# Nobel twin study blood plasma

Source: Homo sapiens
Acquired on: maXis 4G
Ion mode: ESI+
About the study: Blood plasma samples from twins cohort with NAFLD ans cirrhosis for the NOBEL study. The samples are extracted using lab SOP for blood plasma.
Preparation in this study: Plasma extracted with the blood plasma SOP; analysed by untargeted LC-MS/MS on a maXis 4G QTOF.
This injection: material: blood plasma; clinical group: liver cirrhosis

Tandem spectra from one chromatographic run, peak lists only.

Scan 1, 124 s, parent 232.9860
peak(84.961, 12); peak(125.988, 12); peak(138.091, 13); peak(144.000, 10); peak(146.998, 16); peak(171.043, 13); peak(182.061, 10); peak(183.926, 6); peak(187.033, 15); peak(197.111, 8); peak(216.110, 12); peak(217.088, 8); peak(232.986, 100)

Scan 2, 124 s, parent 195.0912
peak(106.991, 8); peak(123.043, 7); peak(125.986, 10); peak(127.965, 6); peak(135.042, 13); peak(136.039, 4); peak(137.062, 9); peak(138.066, 54); peak(139.067, 11); peak(152.063, 11); peak(154.047, 5); peak(159.085, 7); peak(170.903, 6); peak(172.902, 6); peak(173.996, 7); peak(177.091, 11); peak(177.138, 10); peak(195.093, 100)

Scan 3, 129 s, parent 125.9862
peak(81.071, 12); peak(84.959, 100); peak(97.993, 5)

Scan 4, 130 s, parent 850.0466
peak(212.919, 5); peak(227.926, 22); peak(228.912, 8); peak(236.961, 4); peak(248.178, 5); peak(248.917, 9); peak(299.927, 11); peak(319.939, 10); peak(325.052, 5); peak(339.939, 5); peak(451.957, 6); peak(538.905, 5); peak(662.062, 5); peak(675.996, 12); peak(677.974, 6); peak(807.998, 100); peak(809.016, 17); peak(850.043, 21)

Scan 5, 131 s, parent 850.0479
peak(176.971, 5); peak(216.961, 4); peak(232.924, 5); peak(248.921, 5); peak(391.933, 5); peak(428.013, 4); peak(431.951, 4); peak(460.065, 4); peak(563.931, 5); peak(649.305, 4); peak(655.963, 4); peak(675.985, 14); peak(696.993, 4); peak(807.997, 100); peak(808.986, 10); peak(809.043, 7); peak(818.056, 5); peak(850.054, 22)

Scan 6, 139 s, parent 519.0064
peak(104.056, 13); peak(199.123, 14); peak(304.101, 13); peak(346.185, 13); peak(359.437, 14); peak(390.910, 15); peak(409.478, 14); peak(430.660, 15); peak(433.953, 16); peak(451.484, 26); peak(460.489, 14); peak(480.337, 19); peak(480.474, 17); peak(491.194, 15); peak(498.488, 41); peak(502.301, 20); peak(507.501, 100); peak(509.489, 14)

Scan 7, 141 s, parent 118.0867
peak(76.523, 8); peak(118.087, 100)

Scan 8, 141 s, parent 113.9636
peak(90.949, 10); peak(97.061, 14); peak(113.964, 100)

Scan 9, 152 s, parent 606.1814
peak(158.093, 21); peak(165.020, 83); peak(192.006, 21); peak(209.078, 19); peak(234.013, 19); peak(299.139, 22); peak(310.170, 22); peak(315.091, 100); peak(316.097, 22); peak(323.191, 25); peak(347.044, 38); peak(349.063, 21); peak(427.005, 30); peak(491.126, 55); peak(492.112, 27); peak(578.037, 20); peak(596.554, 22); peak(604.028, 26)

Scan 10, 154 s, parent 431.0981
peak(137.021, 5); peak(151.071, 5); peak(199.077, 16); peak(215.078, 6); peak(225.045, 7); peak(229.082, 6); peak(235.104, 9); peak(237.051, 10); peak(237.069, 7); peak(237.154, 8); peak(255.064, 100); peak(256.067, 17); peak(279.069, 7); peak(319.225, 6); peak(349.068, 6); peak(367.025, 7); peak(410.938, 7); peak(431.100, 30)

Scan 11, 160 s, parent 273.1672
peak(96.087, 8); peak(97.053, 9); peak(103.075, 10); peak(146.117, 9); peak(160.033, 7); peak(177.005, 7); peak(179.070, 13); peak(193.081, 25); peak(195.102, 10); peak(200.036, 8); peak(213.112, 8); peak(239.091, 28); peak(240.091, 10); peak(251.047, 16); peak(255.030, 10); peak(271.107, 12); peak(271.161, 10); peak(273.168, 100)

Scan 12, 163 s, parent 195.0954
peak(94.067, 29); peak(120.045, 17); peak(121.099, 14); peak(130.066, 52); peak(131.073, 14); peak(135.045, 22); peak(137.058, 23); peak(139.071, 6); peak(148.076, 100); peak(154.132, 33); peak(155.130, 14); peak(164.033, 12); peak(172.975, 10); peak(195.098, 48)

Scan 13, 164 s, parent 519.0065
peak(87.060, 11); peak(183.075, 10); peak(248.075, 11); peak(313.217, 10); peak(329.065, 13); peak(353.010, 13); peak(359.270, 10); peak(394.864, 10); peak(400.949, 12); peak(404.489, 13); peak(433.499, 13); peak(451.457, 14); peak(462.446, 12); peak(498.494, 54); peak(507.498, 100); peak(508.495, 11); peak(513.455, 11); peak(516.162, 10)

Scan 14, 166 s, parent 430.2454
peak(155.109, 7); peak(159.084, 6); peak(163.074, 6); peak(171.004, 7); peak(207.092, 7); peak(216.126, 39); peak(221.015, 6); peak(238.964, 7); peak(242.133, 7); peak(243.136, 8); peak(246.921, 6); peak(285.109, 6); peak(307.007, 11); peak(308.993, 8); peak(351.223, 8); peak(369.982, 9); peak(415.237, 7); peak(430.247, 100)

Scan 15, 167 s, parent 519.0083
peak(120.083, 14); peak(228.900, 14); peak(237.928, 13); peak(267.159, 13); peak(301.876, 13); peak(305.128, 13); peak(315.151, 14); peak(375.112, 16); peak(408.992, 13); peak(420.008, 14); peak(451.485, 24); peak(451.968, 14); peak(457.255, 14); peak(498.449, 15); peak(498.493, 62); peak(498.954, 15); peak(507.496, 100); peak(508.499, 14)

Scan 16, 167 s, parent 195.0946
peak(108.055, 82); peak(114.056, 49); peak(122.064, 71); peak(124.068, 65); peak(137.069, 71); peak(152.106, 100); peak(154.123, 80); peak(154.949, 55); peak(154.992, 43); peak(155.026, 59); peak(161.002, 45); peak(169.034, 80); peak(171.049, 39); peak(173.054, 59); peak(178.998, 82); peak(179.144, 63); peak(190.987, 86); peak(193.063, 35)

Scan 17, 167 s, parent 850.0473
peak(162.042, 4); peak(262.974, 4); peak(431.944, 4); peak(523.956, 6); peak(543.948, 4); peak(573.819, 4); peak(657.969, 5); peak(675.981, 4); peak(676.001, 5); peak(679.606, 4); peak(693.992, 5); peak(736.927, 5); peak(807.951, 16); peak(808.003, 100); peak(808.995, 16); peak(809.996, 5); peak(810.042, 5); peak(850.048, 25)

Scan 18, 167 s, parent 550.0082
peak(115.959, 28); peak(229.923, 24); peak(299.938, 14); peak(330.920, 15); peak(371.187, 19); peak(374.196, 14); peak(395.486, 23); peak(413.489, 14); peak(475.231, 16); peak(498.489, 15); peak(507.491, 21); peak(518.506, 28); peak(526.008, 14); peak(526.509, 29); peak(526.988, 100); peak(527.492, 21); peak(528.995, 23); peak(539.518, 20)

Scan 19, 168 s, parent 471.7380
peak(86.097, 100); peak(87.102, 7); peak(110.070, 21); peak(132.101, 69); peak(133.104, 8); peak(159.094, 20); peak(171.029, 7); peak(225.091, 6); peak(245.188, 18); peak(296.154, 18); peak(306.115, 7); peak(307.113, 8); peak(316.126, 7); peak(324.145, 20); peak(349.654, 7); peak(397.185, 25); peak(397.686, 18); peak(436.108, 6)

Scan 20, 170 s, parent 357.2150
peak(81.069, 7); peak(82.075, 5); peak(99.046, 11); peak(115.035, 10); peak(123.118, 16); peak(143.094, 43); peak(144.069, 6); peak(156.099, 9); peak(159.064, 34); peak(197.120, 6); peak(202.064, 6); peak(202.108, 20); peak(216.123, 38); peak(245.153, 6); peak(246.919, 5); peak(250.158, 86); peak(355.168, 7); peak(357.216, 100)

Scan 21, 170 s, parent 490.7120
peak(159.094, 20); peak(196.109, 19); peak(198.063, 21); peak(245.079, 20); peak(247.031, 19); peak(247.109, 22); peak(267.083, 20); peak(284.081, 25); peak(334.088, 20); peak(341.063, 20); peak(356.097, 27); peak(382.035, 26); peak(395.065, 24); peak(397.225, 24); peak(432.952, 24); peak(434.170, 20); peak(438.063, 20); peak(490.714, 100)

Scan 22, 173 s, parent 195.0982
peak(80.942, 6); peak(97.070, 7); peak(107.086, 11); peak(113.939, 10); peak(113.983, 10); peak(116.934, 8); peak(135.043, 14); peak(136.096, 9); peak(136.932, 11); peak(138.067, 16); peak(152.084, 8); peak(154.120, 9); peak(154.967, 12); peak(155.126, 5); peak(172.998, 8); peak(177.082, 12); peak(179.109, 6); peak(195.097, 100)

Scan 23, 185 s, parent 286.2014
peak(85.029, 30); peak(85.099, 2); peak(86.033, 11); peak(90.948, 1); peak(97.105, 3); peak(109.103, 2); peak(111.076, 2); peak(113.061, 2); peak(134.106, 2); peak(145.032, 2); peak(152.997, 2); peak(225.106, 2); peak(227.125, 14); peak(228.053, 2); peak(228.134, 2); peak(229.219, 2); peak(261.063, 2); peak(286.204, 100)

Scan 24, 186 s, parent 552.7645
peak(86.096, 100); peak(87.100, 18); peak(115.959, 10); peak(132.101, 38); peak(143.114, 10); peak(165.076, 23); peak(245.199, 13); peak(413.193, 14); peak(419.202, 12); peak(422.676, 10); peak(430.680, 10); peak(478.205, 38); peak(478.716, 25); peak(487.220, 17); peak(488.242, 11); peak(496.214, 11); peak(526.994, 32); peak(529.479, 11)

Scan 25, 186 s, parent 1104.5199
peak(152.079, 15); peak(159.093, 9); peak(170.064, 11); peak(207.096, 9); peak(320.149, 15); peak(324.144, 12); peak(348.128, 12); peak(375.146, 9); peak(424.927, 9); peak(579.225, 17); peak(736.017, 12); peak(919.393, 10); peak(922.014, 17); peak(968.471, 11); peak(984.481, 50); peak(986.491, 10); peak(1069.496, 23); peak(1104.522, 100)

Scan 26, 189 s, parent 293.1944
peak(156.139, 35); peak(171.069, 16); peak(184.123, 10); peak(193.118, 15); peak(194.086, 38); peak(202.126, 15); peak(211.131, 61); peak(212.096, 70); peak(220.132, 51); peak(230.107, 99); peak(231.112, 18); peak(239.103, 10); peak(248.116, 56); peak(257.119, 35); peak(279.690, 100); peak(280.196, 22); peak(280.693, 12); peak(293.196, 67)

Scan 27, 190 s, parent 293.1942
peak(111.062, 8); peak(156.140, 30); peak(157.054, 9); peak(157.144, 8); peak(193.123, 12); peak(194.086, 20); peak(202.126, 11); peak(211.130, 79); peak(212.096, 43); peak(220.135, 58); peak(230.107, 96); peak(239.105, 16); peak(248.117, 33); peak(257.116, 23); peak(266.184, 8); peak(279.689, 100); peak(280.192, 21); peak(293.192, 52)

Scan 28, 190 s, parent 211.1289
peak(89.060, 4); peak(93.071, 4); peak(97.061, 4); peak(100.987, 5); peak(105.033, 34); peak(111.042, 6); peak(137.024, 5); peak(149.061, 100); peak(150.062, 6); peak(151.066, 5); peak(151.144, 4); peak(156.137, 8); peak(167.068, 4); peak(168.914, 4); peak(188.030, 5); peak(189.075, 4); peak(202.073, 4); peak(211.126, 28)

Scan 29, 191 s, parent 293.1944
peak(111.014, 14); peak(156.142, 37); peak(157.142, 17); peak(184.131, 13); peak(194.086, 50); peak(202.130, 15); peak(211.128, 90); peak(212.094, 48); peak(220.134, 97); peak(230.107, 100); peak(232.117, 17); peak(239.108, 29); peak(248.115, 72); peak(257.119, 20); peak(267.959, 13); peak(279.692, 71); peak(280.191, 37); peak(293.192, 19)

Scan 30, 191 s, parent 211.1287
peak(83.089, 4); peak(105.033, 36); peak(123.041, 4); peak(142.021, 4); peak(144.103, 4); peak(149.060, 100); peak(150.065, 7); peak(156.139, 5); peak(159.080, 4); peak(167.015, 5); peak(168.981, 6); peak(171.113, 4); peak(181.081, 6); peak(186.153, 4); peak(186.924, 4); peak(200.074, 8); peak(202.126, 9); peak(211.130, 18)

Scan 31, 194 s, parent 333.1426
peak(119.084, 13); peak(122.057, 10); peak(137.078, 11); peak(143.097, 16); peak(150.972, 11); peak(160.078, 11); peak(189.099, 14); peak(191.081, 17); peak(191.115, 15); peak(198.950, 17); peak(199.137, 10); peak(201.070, 11); peak(216.110, 16); peak(230.103, 10); peak(247.084, 11); peak(263.063, 10); peak(309.093, 10); peak(331.212, 100)

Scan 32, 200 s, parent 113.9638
peak(85.069, 5); peak(97.063, 7); peak(113.965, 100)

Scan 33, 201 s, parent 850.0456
peak(163.004, 4); peak(168.123, 5); peak(227.928, 5); peak(228.908, 5); peak(245.938, 11); peak(247.930, 4); peak(319.934, 5); peak(340.925, 4); peak(463.033, 4); peak(543.961, 5); peak(640.990, 4); peak(675.973, 9); peak(694.004, 7); peak(780.827, 5); peak(808.000, 100); peak(809.001, 15); peak(811.016, 4); peak(850.046, 11)

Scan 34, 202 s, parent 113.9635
peak(85.050, 6); peak(88.076, 10); peak(107.014, 11); peak(113.964, 100)

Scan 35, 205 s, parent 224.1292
peak(83.084, 4); peak(123.115, 3); peak(141.958, 5); peak(145.053, 5); peak(149.035, 4); peak(150.094, 8); peak(152.108, 4); peak(154.950, 3); peak(157.007, 6); peak(159.973, 6); peak(166.985, 4); peak(171.118, 4); peak(177.060, 7); peak(182.071, 4); peak(195.088, 16); peak(196.092, 5); peak(200.981, 6); peak(224.130, 100)

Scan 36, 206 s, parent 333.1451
peak(138.061, 15); peak(145.066, 14); peak(158.997, 14); peak(194.081, 16); peak(196.098, 14); peak(203.117, 18); peak(215.117, 25); peak(224.902, 17); peak(255.114, 32); peak(257.116, 15); peak(263.142, 14); peak(271.205, 23); peak(279.124, 16); peak(287.147, 18); peak(301.121, 40); peak(315.132, 21); peak(331.215, 15); peak(333.142, 100)

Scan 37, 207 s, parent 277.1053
peak(97.062, 6); peak(99.984, 4); peak(111.042, 4); peak(123.077, 5); peak(130.066, 3); peak(134.059, 6); peak(152.971, 2); peak(165.089, 4); peak(187.053, 2); peak(192.973, 4); peak(205.131, 3); peak(214.162, 4); peak(221.227, 5); peak(223.097, 4); peak(232.169, 3); peak(271.048, 3); peak(277.104, 100)

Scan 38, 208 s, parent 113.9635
peak(108.957, 18); peak(113.964, 100)

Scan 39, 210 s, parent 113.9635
peak(90.947, 25); peak(92.031, 5); peak(113.964, 100)

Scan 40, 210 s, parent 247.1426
peak(85.033, 14); peak(85.065, 16); peak(97.103, 18); peak(113.085, 16); peak(124.089, 50); peak(125.094, 19); peak(150.903, 15); peak(160.983, 14); peak(163.023, 15); peak(188.092, 13); peak(202.964, 15); peak(204.060, 14); peak(205.133, 62); peak(229.086, 14); peak(229.179, 14); peak(230.994, 18); peak(242.867, 14); peak(247.144, 100)

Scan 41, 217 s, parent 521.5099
peak(299.143, 2); peak(395.488, 2); peak(442.489, 5); peak(451.488, 8); peak(451.997, 2); peak(480.481, 8); peak(489.491, 4); peak(498.493, 96); peak(498.680, 2); peak(498.993, 25); peak(499.501, 7); peak(507.499, 100); peak(508.002, 23); peak(508.502, 3); peak(509.497, 3); peak(509.999, 7); peak(516.504, 8); peak(519.009, 6)

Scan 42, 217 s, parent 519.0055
peak(84.085, 28); peak(107.072, 21); peak(154.936, 25); peak(166.030, 22); peak(177.058, 21); peak(207.110, 24); peak(243.157, 20); peak(273.102, 22); peak(280.059, 27); peak(293.170, 19); peak(339.224, 19); peak(404.084, 25); peak(427.195, 21); peak(489.186, 22); peak(498.495, 100); peak(498.985, 31); peak(507.495, 68); peak(510.494, 19)

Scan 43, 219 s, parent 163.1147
peak(75.027, 13); peak(77.004, 22); peak(84.960, 10); peak(97.026, 25); peak(107.082, 18); peak(117.057, 16); peak(121.097, 18); peak(121.980, 12); peak(131.056, 6); peak(137.053, 20); peak(137.990, 18); peak(139.982, 7); peak(140.063, 18); peak(145.098, 14); peak(149.135, 17); peak(163.116, 100)

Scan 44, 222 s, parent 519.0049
peak(187.141, 20); peak(217.005, 17); peak(246.045, 17); peak(266.101, 20); peak(271.012, 18); peak(273.995, 17); peak(321.934, 24); peak(345.107, 19); peak(385.433, 22); peak(411.936, 19); peak(451.492, 32); peak(452.933, 20); peak(468.966, 21); peak(483.129, 27); peak(498.499, 71); peak(498.993, 54); peak(500.992, 20); peak(507.497, 100)

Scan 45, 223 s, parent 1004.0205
peak(163.075, 11); peak(173.018, 10); peak(187.036, 12); peak(194.902, 13); peak(282.914, 13); peak(362.928, 11); peak(363.952, 11); peak(457.983, 11); peak(574.023, 11); peak(586.784, 12); peak(588.255, 11); peak(706.706, 11); peak(735.024, 12); peak(786.804, 13); peak(867.690, 14); peak(943.990, 100); peak(945.026, 11); peak(976.781, 12)

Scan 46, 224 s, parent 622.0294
peak(206.968, 3); peak(228.910, 5); peak(246.919, 2); peak(247.932, 3); peak(270.941, 3); peak(287.946, 5); peak(289.941, 3); peak(290.926, 3); peak(311.954, 3); peak(331.955, 5); peak(393.974, 5); peak(413.985, 4); peak(415.970, 3); peak(455.980, 5); peak(477.994, 7); peak(540.009, 14); peak(558.006, 4); peak(622.029, 100)

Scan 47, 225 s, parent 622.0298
peak(186.961, 3); peak(187.948, 4); peak(210.922, 3); peak(229.925, 4); peak(269.938, 5); peak(289.940, 5); peak(290.929, 3); peak(328.948, 3); peak(329.962, 3); peak(331.951, 4); peak(372.944, 3); peak(412.989, 3); peak(415.971, 4); peak(455.983, 4); peak(477.985, 3); peak(540.009, 12); peak(557.998, 3); peak(622.031, 100)

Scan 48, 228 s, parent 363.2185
peak(97.064, 15); peak(120.090, 15); peak(121.066, 27); peak(147.081, 22); peak(159.078, 18); peak(163.110, 51); peak(179.107, 21); peak(181.106, 27); peak(184.104, 16); peak(184.944, 17); peak(223.128, 18); peak(290.100, 13); peak(300.080, 13); peak(317.137, 13); peak(327.247, 12); peak(361.145, 14); peak(361.203, 100); peak(363.214, 90)

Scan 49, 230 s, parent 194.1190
peak(107.014, 9); peak(131.085, 16); peak(132.940, 12); peak(133.024, 10); peak(135.044, 8); peak(138.064, 5); peak(152.080, 9); peak(154.119, 6); peak(155.969, 6); peak(163.039, 27); peak(174.994, 15); peak(176.085, 12); peak(177.059, 11); peak(189.041, 9); peak(190.961, 11); peak(194.118, 100)

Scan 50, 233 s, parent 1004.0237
peak(80.948, 23); peak(175.918, 10); peak(225.167, 8); peak(268.005, 10); peak(369.195, 8); peak(436.110, 8); peak(471.004, 8); peak(516.495, 8); peak(535.933, 12); peak(549.691, 10); peak(775.655, 8); peak(796.673, 8); peak(878.909, 9); peak(900.818, 8); peak(915.858, 10); peak(943.998, 100); peak(944.985, 29); peak(945.068, 10)

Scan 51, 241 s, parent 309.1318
peak(80.950, 13); peak(81.066, 13); peak(105.068, 12); peak(130.992, 10); peak(153.087, 11); peak(155.105, 13); peak(174.047, 14); peak(191.877, 11); peak(227.126, 13); peak(239.973, 11); peak(251.098, 13); peak(268.069, 17); peak(285.073, 13); peak(293.132, 17); peak(303.888, 14); peak(307.137, 14); peak(307.214, 20); peak(309.132, 100)

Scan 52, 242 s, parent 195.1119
peak(90.902, 35); peak(107.051, 46); peak(125.034, 49); peak(135.041, 100); peak(143.039, 67); peak(154.965, 41); peak(169.999, 29); peak(174.046, 49); peak(175.072, 51); peak(176.108, 90); peak(179.102, 48)

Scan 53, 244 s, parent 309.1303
peak(86.101, 16); peak(103.067, 18); peak(110.060, 9); peak(165.072, 9); peak(168.939, 15); peak(168.982, 10); peak(171.017, 27); peak(173.094, 14); peak(194.150, 12); peak(206.957, 11); peak(221.098, 12); peak(235.107, 16); peak(249.039, 21); peak(267.117, 10); peak(269.077, 12); peak(275.138, 10); peak(278.135, 13); peak(309.133, 100)

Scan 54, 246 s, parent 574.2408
peak(142.940, 100); peak(217.069, 14); peak(253.083, 15); peak(287.179, 15); peak(339.191, 17); peak(381.124, 14); peak(422.753, 18); peak(435.126, 12); peak(454.285, 52); peak(476.277, 61); peak(477.272, 21); peak(494.288, 13); peak(506.884, 12); peak(507.146, 12); peak(511.279, 13); peak(516.070, 12); peak(521.320, 17); peak(574.242, 89)

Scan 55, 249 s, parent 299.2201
peak(85.026, 14); peak(97.048, 15); peak(123.121, 14); peak(137.062, 14); peak(139.074, 81); peak(140.089, 15); peak(143.105, 16); peak(151.073, 20); peak(152.072, 14); peak(153.088, 37); peak(171.055, 16); peak(204.138, 14); peak(218.012, 13); peak(221.097, 14); peak(228.983, 14); peak(271.172, 13); peak(294.893, 14); peak(299.218, 100)

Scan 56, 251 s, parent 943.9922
peak(127.086, 6); peak(187.075, 6); peak(223.108, 6); peak(448.917, 7); peak(486.240, 7); peak(488.013, 7); peak(558.336, 8); peak(607.563, 11); peak(655.098, 6); peak(682.982, 6); peak(686.818, 7); peak(723.942, 8); peak(745.241, 7); peak(774.784, 7); peak(843.804, 7); peak(873.578, 9); peak(882.138, 7); peak(943.992, 100)

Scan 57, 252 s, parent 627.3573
peak(86.095, 8); peak(147.123, 8); peak(185.133, 12); peak(194.976, 6); peak(202.171, 8); peak(253.203, 9); peak(279.194, 8); peak(308.027, 8); peak(321.266, 12); peak(339.274, 30); peak(414.300, 100); peak(415.301, 27); peak(432.316, 35); peak(433.322, 8); peak(450.339, 9); peak(591.362, 8); peak(592.335, 7); peak(624.043, 9)

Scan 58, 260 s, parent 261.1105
peak(119.090, 7); peak(132.901, 4); peak(145.065, 7); peak(151.008, 6); peak(162.988, 4); peak(168.857, 6); peak(179.074, 3); peak(199.094, 5); peak(200.946, 3); peak(203.054, 3); peak(215.069, 3); peak(218.095, 4); peak(221.077, 3); peak(235.074, 3); peak(237.003, 4); peak(237.141, 2); peak(259.111, 4); peak(261.111, 100)

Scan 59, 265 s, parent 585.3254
peak(161.129, 23); peak(225.105, 15); peak(226.960, 18); peak(253.201, 15); peak(273.190, 27); peak(337.261, 21); peak(345.275, 17); peak(355.265, 71); peak(356.269, 44); peak(357.272, 14); peak(373.273, 100); peak(374.278, 21); peak(388.825, 14); peak(391.289, 16); peak(392.299, 15); peak(393.062, 20); peak(535.145, 17); peak(558.011, 21)

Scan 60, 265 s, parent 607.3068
peak(91.059, 14); peak(199.026, 16); peak(236.933, 15); peak(247.931, 14); peak(284.258, 13); peak(298.081, 14); peak(303.133, 12); peak(390.978, 11); peak(403.174, 14); peak(410.170, 15); peak(431.277, 33); peak(432.293, 12); peak(497.129, 12); peak(542.118, 13); peak(573.516, 14); peak(591.370, 15); peak(604.294, 18); peak(607.310, 100)
